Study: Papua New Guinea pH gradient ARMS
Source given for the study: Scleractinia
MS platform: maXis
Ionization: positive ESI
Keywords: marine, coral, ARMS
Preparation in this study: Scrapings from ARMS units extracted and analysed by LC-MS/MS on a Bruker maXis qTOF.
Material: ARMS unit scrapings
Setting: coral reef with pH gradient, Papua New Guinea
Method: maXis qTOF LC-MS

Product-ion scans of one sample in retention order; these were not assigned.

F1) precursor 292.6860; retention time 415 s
n	m/z (Th)	Rel. Int.
1	104.107	100
2	184.073	91
3	192.958	80
4	180.954	58
5	112.990	54
6	130.999	41
7	228.976	38
8	240.028	37
9	236.982	35
10	275.171	32

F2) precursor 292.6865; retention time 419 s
n	m/z (Th)	Rel. Int.
1	184.076	100
2	112.992	54
3	154.942	34
4	228.979	34
5	275.171	32
6	236.984	30
7	104.108	30
8	198.966	30
9	210.966	28
10	162.947	27

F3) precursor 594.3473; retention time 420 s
n	m/z (Th)	Rel. Int.
1	104.107	100
2	489.263	27
3	180.955	24
4	535.281	20
5	567.337	12
6	290.211	12
7	481.273	12
8	564.359	12
9	385.176	11
10	216.082	10

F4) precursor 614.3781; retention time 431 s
n	m/z (Th)	Rel. Int.
1	104.107	100
2	487.319	72
3	488.325	31
4	546.392	26
5	363.949	26
6	547.388	24
7	548.395	20
8	319.157	18
9	248.949	17
10	283.265	17

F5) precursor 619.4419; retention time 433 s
n	m/z (Th)	Rel. Int.
1	619.441	100
2	104.109	25
3	140.181	17
4	191.141	15
5	191.176	14
6	243.102	14
7	341.029	13
8	459.265	13
9	267.204	12
10	548.417	12

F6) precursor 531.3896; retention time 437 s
n	m/z (Th)	Rel. Int.
1	531.385	100
2	473.295	38
3	107.964	20
4	104.108	15
5	105.111	9
6	259.226	8
7	235.131	8
8	381.226	8
9	165.064	7
10	176.990	7

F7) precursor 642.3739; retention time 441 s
n	m/z (Th)	Rel. Int.
1	574.386	100
2	104.106	56
3	515.313	49
4	575.382	38
5	516.320	27
6	493.259	25
7	263.121	21
8	318.261	17
9	408.779	17
10	436.901	16

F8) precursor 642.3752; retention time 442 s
n	m/z (Th)	Rel. Int.
1	104.108	100
2	515.305	95
3	575.384	69
4	574.383	64
5	516.310	54
6	304.912	29
7	572.405	25
8	452.271	23
9	365.259	21
10	377.207	21

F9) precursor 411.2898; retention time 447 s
n	m/z (Th)	Rel. Int.
1	113.002	100
2	363.185	26
3	237.122	22
4	281.170	22
5	344.222	22
6	254.851	21
7	341.230	20
8	229.061	19
9	297.167	19
10	342.253	18

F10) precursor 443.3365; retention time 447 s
n	m/z (Th)	Rel. Int.
1	443.333	100
2	284.865	12
3	388.225	12
4	184.073	12
5	167.043	12
6	248.101	12
7	226.958	11
8	315.123	11
9	312.370	10
10	319.270	10

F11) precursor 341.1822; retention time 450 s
n	m/z (Th)	Rel. Int.
1	341.180	100
2	137.027	32
3	251.096	31
4	184.040	26
5	205.052	26
6	91.056	24
7	193.053	24
8	131.086	23
9	167.039	23
10	191.080	22

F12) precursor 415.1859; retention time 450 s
n	m/z (Th)	Rel. Int.
1	347.196	100
2	348.203	30
3	152.138	17
4	148.006	16
5	347.108	16
6	192.950	15
7	347.245	14
8	249.111	14
9	213.160	14
10	413.290	13

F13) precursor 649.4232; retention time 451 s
n	m/z (Th)	Rel. Int.
1	347.197	100
2	348.201	42
3	434.457	12
4	379.002	12
5	226.952	11
6	471.287	11
7	349.221	11
8	418.882	11
9	449.152	11
10	593.313	10

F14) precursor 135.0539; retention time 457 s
n	m/z (Th)	Rel. Int.
1	121.090	100
2	120.084	30
3	115.060	19
4	107.070	17
5	122.092	15
6	119.073	14
7	118.967	11
8	103.052	5

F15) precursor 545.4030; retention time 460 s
n	m/z (Th)	Rel. Int.
1	545.400	100
2	501.333	16
3	161.023	12
4	146.979	12
5	104.110	11
6	499.315	10
7	315.176	10
8	543.474	10
9	500.325	9
10	543.349	9

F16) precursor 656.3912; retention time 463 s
n	m/z (Th)	Rel. Int.
1	104.107	100
2	586.419	80
3	527.349	67
4	588.403	57
5	529.324	48
6	589.397	32
7	528.344	31
8	128.974	20
9	471.193	19
10	341.002	19

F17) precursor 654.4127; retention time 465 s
n	m/z (Th)	Rel. Int.
1	586.418	100
2	527.342	59
3	528.354	41
4	587.419	39
5	104.107	31
6	588.400	26
7	505.285	21
8	302.197	18
9	158.966	16
10	175.083	16

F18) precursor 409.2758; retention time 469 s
n	m/z (Th)	Rel. Int.
1	281.178	100
2	255.197	54
3	185.135	48
4	299.208	48
5	224.908	44
6	199.158	41
7	195.092	38
8	314.081	38
9	280.198	36
10	379.208	35

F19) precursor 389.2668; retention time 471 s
n	m/z (Th)	Rel. Int.
1	343.195	100
2	344.197	63
3	361.203	45
4	362.215	25
5	95.084	17
6	271.086	16
7	193.080	15
8	93.069	15
9	183.029	15
10	316.163	15

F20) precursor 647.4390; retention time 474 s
n	m/z (Th)	Rel. Int.
1	343.194	100
2	361.203	30
3	344.197	20
4	362.206	6
5	327.216	5
6	345.197	3
7	361.259	3
8	645.498	2
9	139.113	2
10	553.317	2

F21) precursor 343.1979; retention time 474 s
n	m/z (Th)	Rel. Int.
1	343.196	100
2	153.020	39
3	263.093	36
4	104.999	29
5	109.102	28
6	149.025	28
7	181.104	27
8	245.090	25
9	111.985	24
10	147.044	23

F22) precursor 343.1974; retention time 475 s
n	m/z (Th)	Rel. Int.
1	343.197	100
2	166.029	28
3	111.980	27
4	223.062	23
5	185.049	19
6	241.126	18
7	110.977	18
8	161.096	18
9	190.033	18
10	107.087	17

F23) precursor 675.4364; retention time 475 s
n	m/z (Th)	Rel. Int.
1	349.211	100
2	350.213	45
3	200.955	19
4	336.933	16
5	184.072	13
6	334.897	11
7	343.195	10
8	653.432	10
9	352.222	10
10	361.201	10

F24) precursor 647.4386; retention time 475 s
n	m/z (Th)	Rel. Int.
1	343.199	100
2	361.201	39
3	411.184	20
4	362.204	15
5	344.200	15
6	513.384	15
7	391.034	14
8	527.344	14
9	200.960	14
10	253.053	13

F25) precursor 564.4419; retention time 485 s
n	m/z (Th)	Rel. Int.
1	104.107	100
2	184.073	60
3	564.441	38
4	562.361	28
5	347.142	18
6	562.869	18
7	502.334	17
8	354.890	17
9	158.965	16
10	383.343	16

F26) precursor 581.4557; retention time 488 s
n	m/z (Th)	Rel. Int.
1	184.073	100
2	313.212	63
3	104.106	49
4	314.213	14
5	562.462	13
6	185.071	12
7	397.354	10
8	562.426	10
9	563.416	9
10	578.458	9

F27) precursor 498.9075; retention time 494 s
n	m/z (Th)	Rel. Int.
1	226.951	100
2	363.228	49
3	104.107	21
4	158.967	21
5	264.931	20
6	363.936	20
7	211.102	19
8	262.910	17
9	228.953	16
10	496.391	16

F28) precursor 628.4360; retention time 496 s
n	m/z (Th)	Rel. Int.
1	569.356	100
2	628.440	57
3	104.107	54
4	570.358	34
5	571.360	21
6	360.320	18
7	361.349	18
8	226.952	17
9	210.040	16
10	164.992	15

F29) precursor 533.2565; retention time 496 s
n	m/z (Th)	Rel. Int.
1	533.255	100
2	515.244	97
3	516.254	38
4	505.264	24
5	262.918	21
6	514.402	21
7	226.948	20
8	513.024	19
9	517.254	16
10	395.241	16

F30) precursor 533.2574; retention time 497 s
n	m/z (Th)	Rel. Int.
1	533.250	100
2	515.241	61
3	516.249	31
4	104.105	27
5	514.403	26
6	238.146	19
7	238.933	17
8	262.933	17
9	431.233	17
10	516.398	17

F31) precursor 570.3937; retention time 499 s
n	m/z (Th)	Rel. Int.
1	527.346	100
2	528.352	30
3	529.358	28
4	176.994	25
5	509.343	17
6	570.398	14
7	429.372	11
8	195.001	10
9	510.344	7
10	301.217	7

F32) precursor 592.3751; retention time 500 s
n	m/z (Th)	Rel. Int.
1	531.318	100
2	592.372	92
3	167.980	50
4	532.326	29
5	530.366	17
6	549.322	10
7	124.936	9
8	185.990	9
9	168.981	9
10	272.938	8

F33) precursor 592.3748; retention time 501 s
n	m/z (Th)	Rel. Int.
1	592.372	100
2	531.320	89
3	167.981	42
4	532.318	27
5	184.067	24
6	533.247	18
7	104.123	16
8	590.429	15
9	438.771	15
10	277.188	14

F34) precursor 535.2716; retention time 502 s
n	m/z (Th)	Rel. Int.
1	535.270	100
2	515.248	22
3	533.254	17
4	464.273	8
5	516.255	7
6	508.282	7
7	169.079	6
8	158.973	6
9	508.243	6
10	181.075	6

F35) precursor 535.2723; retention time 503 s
n	m/z (Th)	Rel. Int.
1	535.273	100
2	506.218	14
3	516.257	13
4	533.255	12
5	474.314	11
6	473.287	9
7	515.229	9
8	378.132	8
9	505.358	8
10	262.915	8

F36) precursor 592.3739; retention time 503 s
n	m/z (Th)	Rel. Int.
1	592.374	100
2	531.316	65
3	167.976	26
4	184.076	22
5	271.057	21
6	546.453	19
7	104.111	18
8	530.376	18
9	577.429	18
10	226.957	17

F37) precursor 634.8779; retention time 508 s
n	m/z (Th)	Rel. Int.
1	226.953	100
2	158.966	26
3	184.074	20
4	575.347	19
5	184.102	17
6	280.942	17
7	217.154	16
8	120.964	16
9	340.360	15
10	447.363	14

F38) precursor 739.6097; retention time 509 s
n	m/z (Th)	Rel. Int.
1	381.300	100
2	382.299	18
3	184.067	11
4	559.235	7
5	163.032	6
6	737.522	6
7	608.864	6
8	158.966	6
9	398.883	6
10	498.909	5

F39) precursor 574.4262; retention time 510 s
n	m/z (Th)	Rel. Int.
1	402.408	100
2	420.415	94
3	403.410	46
4	421.419	40
5	556.418	34
6	574.429	32
7	505.375	24
8	557.435	21
9	149.132	19
10	500.380	19

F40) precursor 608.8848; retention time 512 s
n	m/z (Th)	Rel. Int.
1	200.951	100
2	158.967	22
3	606.396	19
4	336.930	19
5	553.381	16
6	337.911	15
7	481.238	15
8	201.947	14
9	226.950	14
10	262.914	14

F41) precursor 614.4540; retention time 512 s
n	m/z (Th)	Rel. Int.
1	555.374	100
2	104.107	76
3	158.965	35
4	614.461	33
5	556.381	30
6	217.098	26
7	226.948	24
8	430.258	24
9	411.195	23
10	557.391	23

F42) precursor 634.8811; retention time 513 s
n	m/z (Th)	Rel. Int.
1	226.953	100
2	158.961	21
3	525.288	18
4	560.327	17
5	294.949	17
6	129.988	17
7	135.003	17
8	228.952	16
9	157.102	16
10	576.314	15

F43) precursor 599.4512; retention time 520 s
n	m/z (Th)	Rel. Int.
1	599.452	100
2	226.956	27
3	158.963	23
4	135.117	19
5	222.139	19
6	119.089	18
7	596.422	18
8	597.867	18
9	242.937	18
10	258.924	18

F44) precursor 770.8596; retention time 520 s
n	m/z (Th)	Rel. Int.
1	184.075	100
2	226.951	72
3	362.925	47
4	430.912	25
5	175.115	18
6	767.594	17
7	411.476	16
8	767.483	15
9	768.404	15
10	270.975	14

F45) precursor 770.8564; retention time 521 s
n	m/z (Th)	Rel. Int.
1	226.950	100
2	362.925	53
3	184.075	32
4	430.911	25
5	410.473	21
6	200.963	18
7	185.077	16
8	767.565	15
9	158.964	15
10	292.922	15

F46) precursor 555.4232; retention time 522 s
n	m/z (Th)	Rel. Int.
1	555.417	100
2	216.925	12
3	405.923	10
4	104.111	8
5	200.954	7
6	218.921	7
7	238.912	7
8	193.119	7
9	106.949	7
10	417.167	7

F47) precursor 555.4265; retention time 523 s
n	m/z (Th)	Rel. Int.
1	555.420	100
2	371.194	10
3	265.956	10
4	200.950	9
5	553.341	9
6	521.801	9
7	104.107	8
8	111.004	8
9	263.127	8
10	545.369	7

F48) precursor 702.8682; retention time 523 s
n	m/z (Th)	Rel. Int.
1	226.952	100
2	362.923	70
3	404.921	22
4	135.084	19
5	430.914	19
6	659.289	16
7	294.944	15
8	515.885	15
9	341.198	14
10	362.867	13

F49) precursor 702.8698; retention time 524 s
n	m/z (Th)	Rel. Int.
1	362.925	100
2	226.952	66
3	430.911	50
4	158.967	29
5	299.677	21
6	498.904	21
7	294.944	18
8	540.874	16
9	227.969	16
10	562.417	16

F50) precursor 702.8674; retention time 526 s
n	m/z (Th)	Rel. Int.
1	226.951	100
2	362.918	37
3	158.971	27
4	200.954	16
5	364.925	16
6	384.895	15
7	311.923	15
8	418.855	14
9	437.176	13
10	659.227	13

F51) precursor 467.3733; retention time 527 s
n	m/z (Th)	Rel. Int.
1	467.367	100
2	189.091	14
3	129.988	9
4	262.914	9
5	353.298	9
6	121.056	8
7	442.409	8
8	200.948	8
9	303.229	8
10	244.939	7

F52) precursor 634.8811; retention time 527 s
n	m/z (Th)	Rel. Int.
1	226.952	100
2	184.072	44
3	632.462	17
4	200.957	14
5	158.964	13
6	598.347	12
7	449.393	10
8	631.473	10
9	447.371	10
10	497.461	10

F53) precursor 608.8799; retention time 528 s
n	m/z (Th)	Rel. Int.
1	200.952	100
2	336.929	23
3	158.965	21
4	184.073	19
5	600.603	15
6	249.165	15
7	213.949	15
8	251.116	13
9	577.406	13
10	270.981	12

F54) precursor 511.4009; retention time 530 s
n	m/z (Th)	Rel. Int.
1	125.000	100
2	184.073	86
3	200.954	79
4	309.212	77
5	104.113	75
6	492.542	63
7	399.262	62
8	345.890	59
9	434.990	55
10	308.887	42

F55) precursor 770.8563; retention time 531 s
n	m/z (Th)	Rel. Int.
1	226.948	100
2	362.924	34
3	498.892	24
4	294.936	21
5	184.073	19
6	431.311	13
7	632.392	13
8	740.389	13
9	186.081	12
10	473.914	12

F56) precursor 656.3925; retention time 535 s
n	m/z (Th)	Rel. Int.
1	207.999	100
2	595.382	22
3	354.898	20
4	428.041	14
5	314.933	14
6	133.098	13
7	245.943	13
8	397.138	13
9	505.345	13
10	120.968	13

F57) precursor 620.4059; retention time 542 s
n	m/z (Th)	Rel. Int.
1	620.403	100
2	559.350	61
3	167.981	48
4	560.344	32
5	125.127	24
6	355.925	23
7	559.174	22
8	483.289	21
9	397.224	21
10	184.075	19

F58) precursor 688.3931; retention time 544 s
n	m/z (Th)	Rel. Int.
1	620.405	100
2	621.402	46
3	404.925	20
4	336.927	16
5	559.353	12
6	576.876	11
7	227.945	11
8	255.223	11
9	135.059	10
10	622.429	10

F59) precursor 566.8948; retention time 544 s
n	m/z (Th)	Rel. Int.
1	226.951	100
2	281.185	13
3	158.963	13
4	133.105	11
5	262.917	11
6	153.080	11
7	90.976	10
8	270.208	10
9	350.260	10
10	277.162	9

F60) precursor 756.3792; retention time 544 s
n	m/z (Th)	Rel. Int.
1	620.402	100
2	621.408	36
3	226.948	33
4	167.975	22
5	483.269	22
6	561.351	19
7	659.835	18
8	617.355	17
9	702.864	17
10	754.577	17

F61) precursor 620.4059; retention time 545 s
n	m/z (Th)	Rel. Int.
1	620.405	100
2	559.350	59
3	167.980	50
4	560.356	29
5	158.960	28
6	226.951	22
7	460.226	18
8	519.427	16
9	612.578	15
10	104.103	15

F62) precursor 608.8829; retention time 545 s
n	m/z (Th)	Rel. Int.
1	200.952	100
2	336.933	61
3	607.280	20
4	129.987	18
5	176.971	17
6	202.951	16
7	165.046	13
8	270.975	13
9	388.869	13
10	606.393	13

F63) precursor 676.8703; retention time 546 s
n	m/z (Th)	Rel. Int.
1	200.953	100
2	336.925	45
3	591.341	43
4	573.331	24
5	243.937	18
6	507.750	17
7	592.343	17
8	446.905	17
9	278.881	17
10	197.986	16

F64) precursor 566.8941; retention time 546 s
n	m/z (Th)	Rel. Int.
1	226.952	100
2	133.100	24
3	158.966	23
4	157.101	23
5	173.131	17
6	175.147	17
7	197.132	14
8	119.087	14
9	105.069	13
10	171.116	13

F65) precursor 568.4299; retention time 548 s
n	m/z (Th)	Rel. Int.
1	226.952	100
2	158.963	43
3	476.366	26
4	119.084	24
5	173.133	20
6	211.147	20
7	275.178	20
8	183.118	19
9	159.122	19
10	477.356	19

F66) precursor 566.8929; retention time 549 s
n	m/z (Th)	Rel. Int.
1	226.954	100
2	158.965	77
3	135.116	21
4	227.954	21
5	159.113	18
6	107.099	16
7	139.113	15
8	259.205	15
9	119.084	14
10	183.118	13

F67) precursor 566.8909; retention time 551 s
n	m/z (Th)	Rel. Int.
1	226.950	100
2	158.966	37
3	477.369	17
4	393.295	10
5	237.116	9
6	104.104	9
7	145.103	9
8	228.956	9
9	187.153	9
10	529.864	9

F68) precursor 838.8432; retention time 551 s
n	m/z (Th)	Rel. Int.
1	226.950	100
2	430.910	72
3	362.926	62
4	566.896	35
5	498.903	25
6	634.922	23
7	294.942	23
8	465.182	20
9	393.281	17
10	394.291	17

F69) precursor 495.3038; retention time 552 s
n	m/z (Th)	Rel. Int.
1	495.298	100
2	158.965	18
3	90.975	7
4	265.107	6
5	173.059	6
6	443.910	6
7	492.313	6
8	174.954	5
9	216.929	5
10	353.194	5

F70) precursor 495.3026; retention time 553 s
n	m/z (Th)	Rel. Int.
1	495.301	100
2	226.950	18
3	158.966	13
4	493.661	8
5	104.109	8
6	135.050	8
7	248.127	7
8	123.041	7
9	289.052	6
10	446.766	6

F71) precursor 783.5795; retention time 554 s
n	m/z (Th)	Rel. Int.
1	393.296	100
2	413.266	96
3	414.264	41
4	226.954	37
5	394.301	34
6	415.275	15
7	395.302	14
8	488.888	13
9	184.073	12
10	446.901	11

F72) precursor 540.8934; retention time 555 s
n	m/z (Th)	Rel. Int.
1	200.955	100
2	158.964	29
3	187.142	20
4	193.083	17
5	362.849	16
6	103.981	13
7	174.952	13
8	197.981	13
9	267.068	13
10	370.145	13

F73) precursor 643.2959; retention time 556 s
n	m/z (Th)	Rel. Int.
1	643.292	100
2	362.944	20
3	242.938	17
4	200.959	16
5	364.185	16
6	371.165	15
7	404.928	14
8	226.954	14
9	217.936	13
10	641.346	13

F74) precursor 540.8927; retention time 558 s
n	m/z (Th)	Rel. Int.
1	200.952	100
2	226.957	33
3	538.489	15
4	538.318	15
5	366.908	14
6	158.960	11
7	162.936	11
8	333.220	11
9	436.473	11
10	336.914	10

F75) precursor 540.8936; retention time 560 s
n	m/z (Th)	Rel. Int.
1	200.953	100
2	226.952	29
3	201.957	27
4	158.966	23
5	104.109	16
6	292.959	16
7	378.960	16
8	129.993	15
9	132.962	15
10	252.870	15

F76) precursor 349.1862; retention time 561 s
n	m/z (Th)	Rel. Int.
1	349.182	100
2	347.209	15
3	228.033	7

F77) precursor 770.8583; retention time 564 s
n	m/z (Th)	Rel. Int.
1	226.952	100
2	362.928	52
3	294.938	28
4	430.919	28
5	158.964	22
6	184.074	16
7	364.935	13
8	200.948	12
9	297.957	12
10	413.268	11

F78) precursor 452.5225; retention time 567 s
n	m/z (Th)	Rel. Int.
1	158.970	100
2	109.102	73
3	382.294	57
4	89.966	54
5	191.110	49
6	393.291	49
7	243.284	48
8	301.156	48
9	226.954	47
10	320.967	46

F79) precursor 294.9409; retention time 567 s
n	m/z (Th)	Rel. Int.
1	158.963	100
2	90.976	22
3	251.148	16
4	237.181	15
5	281.082	14
6	226.952	12
7	219.139	12
8	233.067	10
9	159.975	9
10	159.122	5

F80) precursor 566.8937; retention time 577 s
n	m/z (Th)	Rel. Int.
1	226.952	100
2	158.963	37
3	90.980	11
4	362.928	9
5	87.935	7
6	565.251	7
7	144.937	7
8	502.323	7
9	366.904	7
10	294.965	6

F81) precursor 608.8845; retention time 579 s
n	m/z (Th)	Rel. Int.
1	200.953	100
2	226.952	48
3	336.925	26
4	310.927	17
5	311.924	17
6	447.903	15
7	255.984	11
8	576.361	11
9	362.943	10
10	606.422	10

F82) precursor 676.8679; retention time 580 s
n	m/z (Th)	Rel. Int.
1	200.954	100
2	226.952	29
3	268.938	22
4	336.929	21
5	265.966	19
6	448.897	14
7	528.460	14
8	294.990	13
9	404.923	13
10	258.915	12

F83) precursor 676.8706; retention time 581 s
n	m/z (Th)	Rel. Int.
1	200.951	100
2	336.923	62
3	226.951	54
4	158.965	36
5	201.956	19
6	129.986	18
7	430.923	18
8	338.928	18
9	560.420	18
10	543.347	17

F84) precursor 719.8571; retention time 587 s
n	m/z (Th)	Rel. Int.
1	226.952	100
2	158.966	40
3	362.927	28
4	378.913	21
5	200.950	20
6	242.925	20
7	379.923	19
8	310.927	18
9	243.939	16
10	446.897	16

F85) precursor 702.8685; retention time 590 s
n	m/z (Th)	Rel. Int.
1	226.951	100
2	362.925	30
3	430.910	17
4	227.956	13
5	294.935	11
6	158.966	10
7	498.894	5
8	533.484	4
9	90.975	4
10	388.370	4

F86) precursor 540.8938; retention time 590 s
n	m/z (Th)	Rel. Int.
1	200.952	100
2	135.001	20
3	158.965	19
4	226.952	18
5	271.279	12
6	488.864	11
7	265.946	10
8	129.986	10
9	227.951	10
10	501.316	10

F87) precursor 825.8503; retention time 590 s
n	m/z (Th)	Rel. Int.
1	226.950	100
2	556.861	26
3	158.969	26
4	184.072	18
5	694.850	18
6	498.897	18
7	823.759	16
8	747.886	16
9	812.828	16
10	362.931	14

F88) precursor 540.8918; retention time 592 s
n	m/z (Th)	Rel. Int.
1	200.954	100
2	158.964	46
3	129.986	21
4	471.305	20
5	135.003	15
6	142.941	13
7	239.968	12
8	437.904	12
9	265.975	11
10	226.961	11

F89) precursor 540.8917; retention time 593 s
n	m/z (Th)	Rel. Int.
1	200.954	100
2	226.954	33
3	255.075	21
4	259.143	20
5	197.968	20
6	268.971	20
7	135.013	19
8	411.932	19
9	131.994	18
10	141.125	17

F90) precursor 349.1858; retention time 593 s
n	m/z (Th)	Rel. Int.
1	349.183	100
2	135.110	22
3	272.195	14
4	232.069	14
5	333.192	10
6	230.054	9
7	263.131	9

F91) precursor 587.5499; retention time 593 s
n	m/z (Th)	Rel. Int.
1	587.550	100
2	226.950	33
3	362.925	24
4	336.930	21
5	175.954	19
6	563.694	16
7	249.150	15
8	472.903	15
9	585.219	14
10	243.944	13

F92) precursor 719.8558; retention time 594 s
n	m/z (Th)	Rel. Int.
1	226.953	100
2	378.915	36
3	243.937	33
4	472.894	27
5	200.953	24
6	310.928	22
7	226.901	22
8	430.931	21
9	566.898	21
10	311.935	17

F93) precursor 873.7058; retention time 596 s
n	m/z (Th)	Rel. Int.
1	226.952	100
2	873.708	88
3	158.960	46
4	566.887	33
5	469.915	33
6	430.916	33
7	265.964	30
8	227.951	25
9	468.872	21
10	605.906	19

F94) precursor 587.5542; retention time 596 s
n	m/z (Th)	Rel. Int.
1	587.547	100
2	226.953	38
3	362.922	19
4	200.951	18
5	158.962	13
6	430.915	13
7	540.904	11
8	401.935	11
9	85.957	9
10	385.254	9

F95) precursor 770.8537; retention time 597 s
n	m/z (Th)	Rel. Int.
1	226.952	100
2	362.926	66
3	430.914	59
4	294.939	41
5	498.899	13
6	364.928	9
7	228.950	9
8	200.948	9
9	420.865	8
10	184.079	8

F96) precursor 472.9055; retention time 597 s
n	m/z (Th)	Rel. Int.
1	200.952	100
2	336.944	16
3	226.952	15
4	266.973	13
5	378.902	12
6	270.991	11
7	387.320	11
8	201.960	10
9	265.962	10
10	424.273	10

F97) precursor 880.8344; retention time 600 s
n	m/z (Th)	Rel. Int.
1	608.871	100
2	676.883	37
3	336.919	32
4	605.894	27
5	744.844	26
6	472.899	25
7	226.951	24
8	609.895	21
9	409.326	20
10	401.933	19

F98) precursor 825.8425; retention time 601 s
n	m/z (Th)	Rel. Int.
1	226.955	100
2	362.930	39
3	812.818	37
4	634.870	32
5	430.919	29
6	472.890	24
7	488.964	24
8	158.978	23
9	437.194	21
10	376.899	21

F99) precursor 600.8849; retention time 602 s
n	m/z (Th)	Rel. Int.
1	226.952	100
2	430.915	30
3	294.939	24
4	362.926	23
5	379.918	23
6	158.964	19
7	216.926	18
8	264.936	17
9	405.908	17
10	435.315	16

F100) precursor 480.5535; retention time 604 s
n	m/z (Th)	Rel. Int.
1	480.549	100
2	158.964	10
3	347.126	10
4	275.124	9
5	107.967	9
6	129.984	9
7	441.287	9
8	417.222	8
9	293.132	8
10	214.248	7

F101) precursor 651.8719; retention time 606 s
n	m/z (Th)	Rel. Int.
1	226.951	100
2	243.940	41
3	158.964	22
4	244.940	19
5	362.921	16
6	649.452	16
7	239.965	15
8	378.908	15
9	445.272	15
10	473.975	15

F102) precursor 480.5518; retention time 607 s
n	m/z (Th)	Rel. Int.
1	480.550	100
2	345.235	12
3	140.974	12
4	230.066	10
5	158.964	10
6	207.903	9
7	411.245	9
8	413.261	9
9	477.326	9
10	478.314	9

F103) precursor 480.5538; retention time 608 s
n	m/z (Th)	Rel. Int.
1	480.550	100
2	90.977	18
3	374.237	11
4	242.280	9
5	343.215	9
6	107.968	9
7	410.253	8
8	194.088	7
9	158.961	7
10	243.940	7

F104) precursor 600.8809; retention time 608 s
n	m/z (Th)	Rel. Int.
1	226.951	100
2	362.928	27
3	430.913	22
4	397.241	17
5	265.966	16
6	408.964	14
7	498.922	13
8	353.916	12
9	159.974	12
10	436.897	12

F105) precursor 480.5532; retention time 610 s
n	m/z (Th)	Rel. Int.
1	480.548	100
2	344.137	15
3	175.961	15
4	441.300	15
5	158.964	13
6	228.276	11
7	230.050	11
8	284.331	11
9	252.126	10
10	463.179	10

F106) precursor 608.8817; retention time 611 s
n	m/z (Th)	Rel. Int.
1	200.954	100
2	336.930	85
3	226.952	36
4	404.918	32
5	362.928	29
6	265.960	24
7	129.987	23
8	405.951	19
9	201.951	16
10	569.372	16

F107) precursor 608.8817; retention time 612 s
n	m/z (Th)	Rel. Int.
1	336.927	100
2	404.918	63
3	200.953	62
4	226.951	43
5	430.916	21
6	158.963	18
7	265.967	18
8	362.931	17
9	266.957	14
10	335.870	14

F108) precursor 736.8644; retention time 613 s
n	m/z (Th)	Rel. Int.
1	226.952	100
2	430.911	48
3	498.897	41
4	362.929	40
5	566.891	28
6	634.871	24
7	158.968	21
8	281.099	21
9	268.954	20
10	479.237	19

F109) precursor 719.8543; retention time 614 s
n	m/z (Th)	Rel. Int.
1	226.950	100
2	362.923	55
3	265.969	23
4	311.929	21
5	243.942	18
6	379.919	17
7	126.095	17
8	447.904	15
9	294.963	15
10	420.893	14

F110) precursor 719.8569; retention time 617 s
n	m/z (Th)	Rel. Int.
1	226.950	100
2	378.915	43
3	310.933	29
4	243.951	24
5	336.923	24
6	379.917	24
7	242.929	24
8	158.960	23
9	380.907	22
10	397.239	19

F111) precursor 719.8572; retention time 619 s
n	m/z (Th)	Rel. Int.
1	226.951	100
2	243.939	29
3	447.897	24
4	378.914	17
5	362.930	15
6	379.919	14
7	200.955	13
8	148.930	13
9	519.303	12
10	158.962	12

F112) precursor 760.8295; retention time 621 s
n	m/z (Th)	Rel. Int.
1	226.952	100
2	158.964	22
3	362.924	15
4	352.893	15
5	420.887	14
6	404.907	14
7	232.903	13
8	275.161	13
9	216.937	12
10	402.885	12

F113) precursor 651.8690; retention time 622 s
n	m/z (Th)	Rel. Int.
1	226.951	100
2	362.930	45
3	404.912	35
4	242.931	29
5	243.942	27
6	123.042	20
7	378.896	20
8	309.980	20
9	323.954	20
10	370.310	19

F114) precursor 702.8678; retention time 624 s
n	m/z (Th)	Rel. Int.
1	226.953	100
2	158.963	24
3	294.943	19
4	362.930	19
5	363.932	11
6	227.954	10
7	430.918	10
8	498.898	5
9	569.383	4
10	265.958	4

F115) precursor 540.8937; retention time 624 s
n	m/z (Th)	Rel. Int.
1	200.953	100
2	226.954	60
3	158.965	31
4	135.005	28
5	311.953	23
6	265.973	18
7	336.934	18
8	494.357	16
9	135.055	16
10	197.976	15

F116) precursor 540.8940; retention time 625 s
n	m/z (Th)	Rel. Int.
1	200.953	100
2	226.952	46
3	129.988	24
4	158.966	20
5	197.978	19
6	223.994	16
7	471.385	15
8	265.963	14
9	135.003	14
10	243.950	13

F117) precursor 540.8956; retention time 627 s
n	m/z (Th)	Rel. Int.
1	200.952	100
2	226.952	36
3	158.965	31
4	129.991	12
5	507.781	12
6	90.975	11
7	243.931	11
8	323.280	10
9	279.050	9
10	480.392	9

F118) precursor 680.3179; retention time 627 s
n	m/z (Th)	Rel. Int.
1	544.338	100
2	545.341	50
3	200.953	49
4	226.953	46
5	336.928	25
6	352.913	21
7	268.970	20
8	215.191	19
9	336.934	19
10	434.879	19
